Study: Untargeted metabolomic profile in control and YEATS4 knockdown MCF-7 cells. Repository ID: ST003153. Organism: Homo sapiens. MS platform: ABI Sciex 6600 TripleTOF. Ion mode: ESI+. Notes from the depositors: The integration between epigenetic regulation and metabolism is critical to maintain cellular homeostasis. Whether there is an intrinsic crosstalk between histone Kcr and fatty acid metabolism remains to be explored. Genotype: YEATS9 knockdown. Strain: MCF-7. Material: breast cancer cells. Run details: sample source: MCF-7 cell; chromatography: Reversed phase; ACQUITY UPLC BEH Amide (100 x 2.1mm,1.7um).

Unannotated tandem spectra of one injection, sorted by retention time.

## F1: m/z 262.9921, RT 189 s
104.9947	100
101.0112	32
115.0213	32
136.0606	32
149.0909	32
232.0816	32
233.0954	32
245.0942	32
72.0808	16
101.9512	16

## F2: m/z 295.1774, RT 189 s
136.0803	100
86.0976	50
119.0532	21
91.0558	10
165.0667	10
182.0886	10
64.9715	5
77.0423	5
98.9777	5
133.0740	5

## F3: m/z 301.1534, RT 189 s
98.9777	100
58.0662	33
59.0599	33
70.0667	33
93.1029	33
112.9239	33
130.9362	33
136.0639	33
152.0553	33
156.0410	33

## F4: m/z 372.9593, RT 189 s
214.9606	100
137.0624	67
136.0656	50
123.0564	34
356.1245	34
80.9466	17
96.9925	17
108.9188	17
132.9767	17
137.9887	17

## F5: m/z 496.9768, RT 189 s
338.9857	100
256.9772	39
414.9722	26
44.0505	13
80.9453	13
105.1128	13
133.0854	13
137.0641	13
152.0137	13
180.9827	13

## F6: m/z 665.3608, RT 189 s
434.2374	100
406.2297	75
215.1110	50
321.1402	50
533.2999	50
128.0607	25
131.9513	25
256.9705	25
345.2294	25
351.2719	25

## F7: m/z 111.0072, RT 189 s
82.0542	100
81.0477	49
83.0617	13
56.0503	12
55.0437	7
54.0349	5

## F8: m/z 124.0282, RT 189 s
42.0342	100
83.0002	20
111.0055	8
80.0513	6

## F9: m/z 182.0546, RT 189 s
98.9776	100
99.9812	47
82.9964	23
54.9854	21
137.0492	12
46.0645	9
71.9520	9
111.0025	7
68.0510	5

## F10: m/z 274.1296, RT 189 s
98.9776	100
173.0773	61
85.0303	41
157.0802	31
88.0819	20
106.0890	20
256.2747	20
57.0341	10
60.0817	10
68.9571	10

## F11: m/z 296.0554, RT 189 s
46.0654	100
136.0802	33
137.0788	33
149.0291	33
223.9876	33
57.0745	17
87.1033	17
98.9832	17
101.9540	17
177.7866	17

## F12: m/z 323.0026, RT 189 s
240.9883	100
98.9762	58
259.0087	12
59.0642	6
73.0781	6
102.9626	6
104.9990	6
140.0716	6
140.9528	6
144.0801	6

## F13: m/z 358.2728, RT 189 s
256.9749	100
85.0290	66
358.2705	28
98.9776	14
341.1003	14
60.0828	11
274.9852	11
81.0718	7
95.0905	7
97.0714	7

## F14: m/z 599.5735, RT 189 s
256.9861	100
358.2732	100
85.0303	50
117.9792	50
207.0502	50
274.9898	50
371.9031	50
484.9237	50
530.9915	50
555.9385	50

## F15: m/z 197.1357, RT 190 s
97.0811	100
111.9894	67
56.9694	33
70.9624	33
72.0498	33
72.8992	33
74.0376	33
84.9409	33
95.0645	33
114.9535	33

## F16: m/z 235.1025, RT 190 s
98.9804	100
156.0760	100
43.0185	50
45.0335	50
56.9652	50
112.0489	50
132.8600	50
136.0589	50
137.0213	50
162.0704	50

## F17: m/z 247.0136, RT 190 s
98.9790	100
136.0655	67
146.0622	28
121.0534	19
148.0631	19
230.0776	19
46.0673	9
57.0341	9
71.9544	9
81.9829	9

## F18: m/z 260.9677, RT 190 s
98.9776	100
99.9812	16
102.0576	16
42.0333	8
56.0556	8
75.0788	8
102.9726	8
116.9890	8
125.0976	8
126.9419	8

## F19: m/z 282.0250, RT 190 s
98.9790	100
240.9905	25
136.0655	19
110.0732	12
223.9771	12
107.0887	6
137.0723	6
150.0465	6
152.0691	6
154.8582	6

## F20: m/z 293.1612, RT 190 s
77.9665	100
136.0639	100
210.8817	100
233.0459	100
78.0968	50
84.0869	50
98.9804	50
119.0348	50
125.0002	50
157.0854	50

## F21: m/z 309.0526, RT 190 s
59.0621	100
136.0671	45
137.0607	18
170.0694	18
227.0182	18
57.0628	9
81.0781	9
178.0865	9
183.0094	9
224.9562	9

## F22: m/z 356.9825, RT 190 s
256.9726	100
214.9626	67
59.0653	33
98.9776	33
113.1076	33
166.0847	33
192.9960	33
219.9591	33
257.9671	33
270.8711	33

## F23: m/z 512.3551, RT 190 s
104.1123	100
133.0869	100
184.0737	100
71.0820	50
74.9826	50
86.1002	50
115.0997	50
185.2176	50
227.1664	50
360.4044	50

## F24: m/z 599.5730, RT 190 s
599.5681	100
239.1614	24
165.0450	12
171.9365	12
185.1258	12
306.7704	12
311.1377	12
347.7642	12
406.9097	12
483.8937	12

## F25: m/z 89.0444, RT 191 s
61.0134	100
41.0415	33
55.0552	33
72.0498	33
80.1079	33
43.0314	29
45.0495	29
49.0137	29
51.9460	29
55.9336	29

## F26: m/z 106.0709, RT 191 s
61.0101	100
41.0397	52
45.9882	17
89.0447	13
49.0108	9
55.0542	9
58.0672	9
44.9816	4
51.0233	4
54.0122	4

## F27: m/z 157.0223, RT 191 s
98.9762	100
74.9327	43
54.9875	42
130.0660	22
43.0194	15
56.9652	15
71.9532	15
94.9672	15
64.0819	7
81.0452	7

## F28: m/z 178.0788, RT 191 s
98.9832	100
133.0383	100
135.1033	100
83.0412	50
90.0408	50
114.0242	50
128.1514	50
132.0578	50
134.0696	50
148.0682	50

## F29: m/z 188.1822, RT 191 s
100.0797	100
142.1283	80
72.0832	40
102.9298	40
146.9230	40
160.0959	40
41.0424	20
43.0194	20
67.0565	20
79.0473	20

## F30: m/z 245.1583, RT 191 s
86.0976	100
102.9712	100
44.0524	25
58.9800	25
69.0739	25
83.0028	25
83.9955	25
100.0783	25
113.0404	25
128.9577	25

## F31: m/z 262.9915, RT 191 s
104.9918	100
232.0858	42
115.0243	28
149.0892	28
192.8633	28
199.1078	28
58.0705	14
81.0554	14
85.0822	14
100.9843	14

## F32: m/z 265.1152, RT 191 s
136.0639	100
82.0287	14
178.0772	9
148.0665	6
217.0922	4
112.0430	4

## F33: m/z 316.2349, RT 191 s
136.0655	100
72.0832	29
148.0648	16
82.0364	10
112.0430	10
178.0885	10
214.9564	10
55.0573	5
83.0361	5
98.9804	5

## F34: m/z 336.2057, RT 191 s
86.1028	100
149.1029	100
166.0884	100
295.2018	100
59.0556	50
64.0201	50
72.0844	50
93.9755	50
105.8634	50
135.0674	50

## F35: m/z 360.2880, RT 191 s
214.9606	100
85.0342	75
72.0856	50
247.1269	50
258.9703	50
42.9218	25
66.9610	25
86.0259	25
99.8871	25
120.0782	25

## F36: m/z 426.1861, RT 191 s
120.0844	100
125.1087	50
71.0844	25
73.0109	25
83.9349	25
97.0687	25
101.0620	25
104.0593	25
126.1262	25
180.0612	25

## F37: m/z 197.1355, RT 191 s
97.0839	100
55.9367	50
72.0474	50
72.9449	50
76.0635	50
76.9079	50
82.0529	50
110.0776	50
114.9686	50
132.1434	43

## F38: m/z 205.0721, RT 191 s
85.0135	100
102.0378	30
116.0213	15
44.0496	10
58.9973	10
88.0252	10
56.0503	5
71.0607	5
74.0279	5
75.0264	5

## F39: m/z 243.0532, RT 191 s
98.9804	100
99.9827	50
100.9758	50
154.9352	50
54.9854	25
56.9673	25
57.0703	25
74.9315	25
82.9913	25
90.9633	25

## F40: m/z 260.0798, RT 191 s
98.9762	100

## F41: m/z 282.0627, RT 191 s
98.9777	100
240.9971	21
136.0655	17
223.9961	8
264.1936	8
59.0502	4
63.9346	4
120.0798	4
134.0631	4
135.0952	4

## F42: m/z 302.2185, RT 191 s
86.0989	100
260.9712	75
58.9789	50
67.0542	50
72.0844	50
98.9790	50
136.0737	50
95.0823	25
102.9712	25
120.0859	25

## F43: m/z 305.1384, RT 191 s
46.0654	100
40.9461	50
43.0028	50
114.9143	50
134.1705	50
136.0786	50
167.0915	50
210.1864	50
257.2769	50
282.9424	50

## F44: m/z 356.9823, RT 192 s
214.9626	100
256.9749	100
48.9419	50
90.0675	50
105.0696	50
107.9821	50
138.0778	50
240.9971	50
242.2838	50
257.9785	50

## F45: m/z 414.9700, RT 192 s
256.9727	100
98.9762	13
136.0655	8
240.1100	8
274.9946	8
312.9476	8
59.0599	4
63.0154	4
80.9466	4
86.0937	4

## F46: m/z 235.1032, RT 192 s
223.7648	100
224.2549	100
226.9039	100
43.0185	50
83.0527	50
98.9860	50
109.0846	50
152.0501	50
156.0831	50
174.0939	50

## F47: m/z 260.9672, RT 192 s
98.9763	100
102.9712	44
99.9813	30
130.0660	30
137.9887	30
80.9542	15
95.0713	15
132.0901	15
140.0051	15
141.0396	15

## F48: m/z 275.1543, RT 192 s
212.1183	100
132.0126	87
154.1281	83
86.0064	64
230.1288	49
67.0565	42
97.0133	40
93.0717	37
135.0821	33
151.0605	32

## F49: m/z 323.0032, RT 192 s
240.9949	100
98.9791	34
212.1183	29
59.0599	11
154.1281	11
86.0090	7
93.0731	7
104.9961	7
132.0142	7
135.0935	7

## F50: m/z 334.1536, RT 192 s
232.9302	100
334.1515	100
59.0632	75
60.0566	75
98.9777	75
148.0477	50
150.0552	50
184.0948	50
190.9165	50
240.9971	50

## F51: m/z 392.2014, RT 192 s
86.0989	100
256.9795	100
149.0292	75
98.9763	50
150.0328	50
53.0109	25
57.0671	25
59.0621	25
83.0604	25
90.8869	25

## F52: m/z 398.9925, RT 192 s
256.9727	100
340.9369	30
46.9982	15
58.0555	15
98.9749	15
149.0189	15
160.0782	15
175.9345	15
180.9695	15
195.8964	15

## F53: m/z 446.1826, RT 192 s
446.1821	100
256.9749	67
428.1150	67
70.9104	33
194.0028	33
198.0878	33
279.1069	33
353.3083	33
386.9008	33
398.1270	33

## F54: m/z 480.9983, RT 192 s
184.0814	100
256.9704	100
338.9831	67
398.9799	67
44.0552	33
54.8916	33
114.0947	33
205.1920	33
236.2515	33
240.1688	33

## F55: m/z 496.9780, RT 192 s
256.9682	100
338.9805	75
394.9394	50
414.9722	50
491.5911	50
57.0416	25
150.8153	25
159.0769	25
166.0359	25
170.2106	25

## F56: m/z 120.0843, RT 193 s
58.0662	100
88.9228	67
102.0932	67
42.0506	33
56.0556	33
59.0858	33
60.9684	33
92.0549	33
93.0378	33
43.0203	29

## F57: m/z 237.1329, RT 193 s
120.0844	100
125.0741	37
103.0539	10
57.0692	5
80.0526	5
108.0493	5

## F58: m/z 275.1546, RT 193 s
212.1203	100
132.0158	97
86.0077	84
154.1263	72
97.0147	69
135.0837	60
93.0731	49
151.0605	35
109.1022	33
67.0553	25

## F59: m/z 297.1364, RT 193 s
219.1554	100
214.9647	50
212.1183	46
154.1281	37
196.9502	37
137.0986	27
71.0524	18
76.0230	18
86.0077	18
95.0878	18

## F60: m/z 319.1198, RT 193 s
148.9691	100
78.9574	67
98.9763	67
192.9199	67
218.0147	67
68.0058	33
69.0447	33
127.8715	33
137.0410	33
139.0124	33

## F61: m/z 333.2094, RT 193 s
59.0610	100
275.1484	13
109.1037	8
212.1142	8
42.0406	4
82.0669	4
98.9860	4
136.0410	4
141.0513	4
168.9167	4

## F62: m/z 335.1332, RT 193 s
335.1284	100
59.0578	14
188.0438	9
261.0961	9
262.1144	9
60.0555	5
85.0874	5
98.9749	5
134.9498	5
145.0534	5

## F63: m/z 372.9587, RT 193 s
256.9727	100
335.1335	100
136.0623	75
214.9606	75
72.0820	50
235.1166	50
312.9352	50
334.1078	50
43.9545	25
116.9313	25

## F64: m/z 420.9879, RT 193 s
376.2686	100
256.9772	33
104.9947	29
168.1049	10
180.9789	10
262.9934	10
338.9753	10
85.1029	5
105.1272	5
147.1820	5

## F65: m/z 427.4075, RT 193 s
376.2795	100
410.3929	100
427.4029	100
72.0820	67
256.9704	67
338.3598	67
367.3801	67
85.0900	33
104.9961	33
144.1021	33

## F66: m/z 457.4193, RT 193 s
457.4197	100
112.0534	52
116.0743	39
256.9659	39
113.0553	26
114.0557	26
372.9528	26
398.3485	26
52.8943	13
70.0726	13

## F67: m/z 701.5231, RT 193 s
701.5231	100
457.4137	31
116.0682	21
112.0311	10
178.9616	10
246.9745	10
274.9550	10
296.7904	10
311.3263	10
340.3973	10

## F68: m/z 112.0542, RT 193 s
95.0275	100
112.0549	15
67.0300	14
68.0151	13
69.0470	10
94.0437	10
52.0190	8
40.0180	6
42.0333	6
71.0252	4

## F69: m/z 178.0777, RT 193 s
95.0247	100
44.0226	40
43.0185	20
71.0145	20
84.0212	20
94.0450	20
121.0658	20
127.1098	20
129.1668	20
133.0205	20

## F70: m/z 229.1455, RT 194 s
113.0568	100
112.0519	93
86.0077	14
95.0289	14
96.0288	14
97.0105	9
98.9790	9
114.0572	9
146.9281	9
45.0344	5

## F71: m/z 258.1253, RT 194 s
98.9762	100
138.0547	5

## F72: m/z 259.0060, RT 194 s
98.9790	100
99.9841	40
110.0629	40
186.0257	40
56.9663	20
100.9815	20
130.0372	20
140.0716	20
154.9282	20
156.0181	20

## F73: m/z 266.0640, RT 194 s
136.0655	100
137.0674	41
150.0603	25
148.0682	18
82.0287	11
100.0403	11
83.0335	9
179.0801	9
84.0457	7
41.0388	4

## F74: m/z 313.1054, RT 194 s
136.0655	100
223.1157	75
235.1145	75
91.0545	50
100.1204	50
54.0019	25
56.0493	25
56.9970	25
64.9047	25
98.9777	25

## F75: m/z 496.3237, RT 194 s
256.9682	100
104.1066	37
338.9805	37
274.9806	24
355.3028	24
44.0505	12
120.0828	12
155.0209	12
168.8437	12
184.0814	12

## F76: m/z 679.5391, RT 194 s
679.5355	100
184.0814	18
661.5293	18
209.1628	9
300.3747	9
304.9738	9
341.9392	9
349.7747	9
414.7746	9
494.2213	9

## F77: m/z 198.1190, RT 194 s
98.9777	100
74.9339	9
54.9875	6
71.9556	6
56.9631	4
96.9994	4

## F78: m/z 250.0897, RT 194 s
134.0371	100
98.9762	40
101.0691	26
57.0087	13
59.0491	13
61.0288	13
67.9293	13
71.9461	13
114.0737	13
117.0544	13

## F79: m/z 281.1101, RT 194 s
136.0655	100
198.9868	25
151.0311	19
194.9318	19
98.9777	12
150.0362	12
152.0761	12
281.1062	12
112.9582	6
124.1141	6

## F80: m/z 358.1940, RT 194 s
256.9749	100
86.0976	13
98.9790	13
85.0316	5
198.9749	5
214.9667	5
274.9969	5
341.1107	5

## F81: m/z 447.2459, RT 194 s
86.0976	100
287.1492	18
185.1316	12
161.1004	9
174.0642	9
157.1348	5
256.9817	5

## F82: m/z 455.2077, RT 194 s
112.0519	100

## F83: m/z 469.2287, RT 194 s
398.1942	100
112.0578	53
327.1672	26
347.6752	26
352.1838	26
83.0399	13
127.9923	13
131.1357	13
176.1806	13
181.1208	13

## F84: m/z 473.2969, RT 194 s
469.2384	100
256.9839	67
70.0691	33
116.1485	33
136.1508	33
139.8322	33
193.1327	33
239.8465	33
245.1404	33
263.1507	33

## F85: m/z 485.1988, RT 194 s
485.2055	100
48.9517	50
467.1888	50
89.9301	25
100.9645	25
107.0946	25
129.9474	25
131.1003	25
143.0647	25
146.8923	25

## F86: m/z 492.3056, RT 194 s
86.0989	100
287.1516	85
185.1354	78
112.0549	31
259.1694	21
358.2041	21
449.2568	21
485.1993	21
130.9249	10
136.0623	10

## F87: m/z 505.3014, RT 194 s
59.0599	100
139.8189	100
136.0721	50
141.8771	50
153.1073	50
155.9304	50
215.0388	50
272.8686	50
284.0332	50
287.1420	50

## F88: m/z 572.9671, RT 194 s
414.9722	100
59.0610	67
48.0211	33
114.1488	33
117.1107	33
136.0655	33
182.0961	33
216.0210	33
223.8888	33
237.1596	33

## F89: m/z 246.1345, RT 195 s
85.0044	100
98.0736	100
103.0595	100
103.9517	100
107.0451	100
110.0038	100
126.9672	100
134.9154	100
144.9856	100
156.8547	100

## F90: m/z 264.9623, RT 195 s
136.0654	100
82.0312	16
178.0771	10
112.0429	5
148.0647	5

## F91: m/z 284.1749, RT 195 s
136.0654	100
137.0673	9
148.0681	7
98.9748	6
124.0091	5

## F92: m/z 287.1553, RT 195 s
136.0687	100
59.0610	67
60.0577	67
112.0592	67
257.9512	67
43.0268	33
56.9662	33
79.0373	33
85.9151	33
86.1002	33

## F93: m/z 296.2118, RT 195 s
46.0673	100
149.0291	72
57.0692	36
136.0130	36
184.0794	36
223.9918	36
44.0477	18
59.0502	18
77.1064	18
86.0936	18

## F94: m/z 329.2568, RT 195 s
98.9860	100
114.0977	11
163.9328	11
44.9213	6
46.0673	6
50.9882	6
57.0702	6
59.0394	6
77.0138	6
80.9769	6

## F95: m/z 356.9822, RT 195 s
256.9748	100
98.9804	22
214.9728	22
273.2772	22
296.9500	22
59.0631	11
67.0357	11
80.9756	11
85.0057	11
106.8648	11

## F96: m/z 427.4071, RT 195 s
427.4055	100
338.3596	50
410.3869	50
72.0879	25
96.1128	25
105.0004	25
111.0573	25
112.9118	25
144.1070	25
153.1316	25

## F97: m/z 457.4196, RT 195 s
457.4164	100
116.0712	40
398.3370	40
140.0266	20
312.9424	20
380.3275	20
59.0620	10
60.0827	10
118.0829	10
132.0061	10

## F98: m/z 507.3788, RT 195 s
184.0832	100
457.4194	100
276.2870	67
398.3454	67
71.9639	33
106.0108	33
109.0376	33
168.8290	33
198.0877	33
213.0361	33

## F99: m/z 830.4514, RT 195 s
526.3478	100
699.3282	67
68.9641	33
83.8705	33
117.0939	33
134.0891	33
163.0307	33
184.0813	33
195.8727	33
205.0007	33

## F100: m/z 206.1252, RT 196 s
83.0002	100
111.0025	20
124.0248	20
101.0111	15
64.9296	10
134.1005	10
48.0581	5
52.0169	5
57.0362	5
84.0740	5

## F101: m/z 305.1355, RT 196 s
46.0654	100
124.0295	100
83.0027	50
95.0850	50
101.0083	50
111.0099	50
122.0947	50
158.0504	50
177.8708	50
178.8957	50

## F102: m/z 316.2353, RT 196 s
86.0989	100
98.9762	60
214.9645	60
157.1400	40
196.9520	40
256.9725	40
59.0620	20
65.0485	20
72.0844	20
81.0224	20

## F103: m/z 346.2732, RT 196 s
98.9888	100
187.1505	100
57.0713	67
72.9100	67
66.9310	33
85.0380	33
86.1015	33
107.0858	33
127.1415	33
142.0997	33

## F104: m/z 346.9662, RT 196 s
85.0316	100
182.0638	100
44.0496	50
48.0026	50
59.0599	50
72.0796	50
98.9958	50
101.0676	50
136.0654	50
138.8202	50

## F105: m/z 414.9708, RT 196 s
256.9770	100
98.9790	22
136.0638	15
56.0029	7
65.0927	7
72.0832	7
78.9111	7
80.9503	7
86.0989	7
126.0125	7

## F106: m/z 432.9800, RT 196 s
197.1710	100
256.9725	100
257.9692	100
54.9322	50
85.1197	50
102.0959	50
102.9155	50
144.1020	50
157.1382	50
170.9061	50

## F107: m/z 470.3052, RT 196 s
121.8340	100
155.0103	100
58.9530	50
84.0405	50
101.1368	50
159.0555	50
170.8381	50
199.1235	50
224.0675	50
257.2903	50

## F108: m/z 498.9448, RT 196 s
372.9662	100
394.9531	100
439.0503	100
113.0911	50
141.8602	50
145.1210	50
171.9881	50
176.8901	50
209.9704	50
230.0050	50

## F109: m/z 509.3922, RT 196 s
184.0832	100
60.9640	25
93.8869	25
108.8644	25
112.1098	25
147.0848	25
161.9219	25
179.8575	25
208.0139	25
214.7791	25

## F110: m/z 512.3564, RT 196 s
184.0813	100
104.1123	75
68.0567	25
84.9707	25
104.9154	25
200.9104	25
209.8217	25
212.8885	25
258.1137	25
287.9092	25

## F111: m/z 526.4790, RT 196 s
439.7455	100
441.4919	100
47.9967	50
49.9081	50
55.0865	50
71.0725	50
104.1123	50
174.1104	50
182.8117	50
191.0135	50

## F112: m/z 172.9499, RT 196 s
118.0708	100
112.9283	67
122.0466	67
71.0536	33
91.0625	33
133.0788	33
154.9404	33
157.1313	33
40.9120	29
42.0287	29

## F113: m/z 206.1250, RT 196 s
82.9977	100
111.0070	43
124.0264	36
101.0097	29
81.9600	14
105.9559	14
133.9671	14
134.1054	14
64.9262	7
70.0150	7

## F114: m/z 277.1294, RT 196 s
84.0457	100
98.9790	80
120.0813	72
157.0502	32
166.0884	32
76.0402	26
123.0595	13
134.0045	13
140.0167	13
155.1311	13

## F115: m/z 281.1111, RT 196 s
136.0655	100
198.9828	14
149.0291	11
150.0293	11
151.0294	11
281.1085	11
152.0778	8
98.9790	5
134.0615	5
138.9594	5

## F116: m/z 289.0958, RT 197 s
136.0819	100
98.9776	40
204.7674	40
228.9152	40
270.9197	40
41.9186	20
42.0278	20
69.0470	20
72.0904	20
73.0686	20

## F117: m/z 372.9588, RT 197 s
256.9771	100
312.9352	100
214.9667	80
123.0579	60
136.0655	60
155.1434	40
172.9498	40
232.9709	40
269.9629	40
270.9220	40

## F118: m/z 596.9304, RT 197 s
508.8592	100
543.6441	100
552.8149	100
552.9438	100
148.1691	50
155.1959	50
157.0221	50
193.9323	50
205.1195	50
206.0525	50
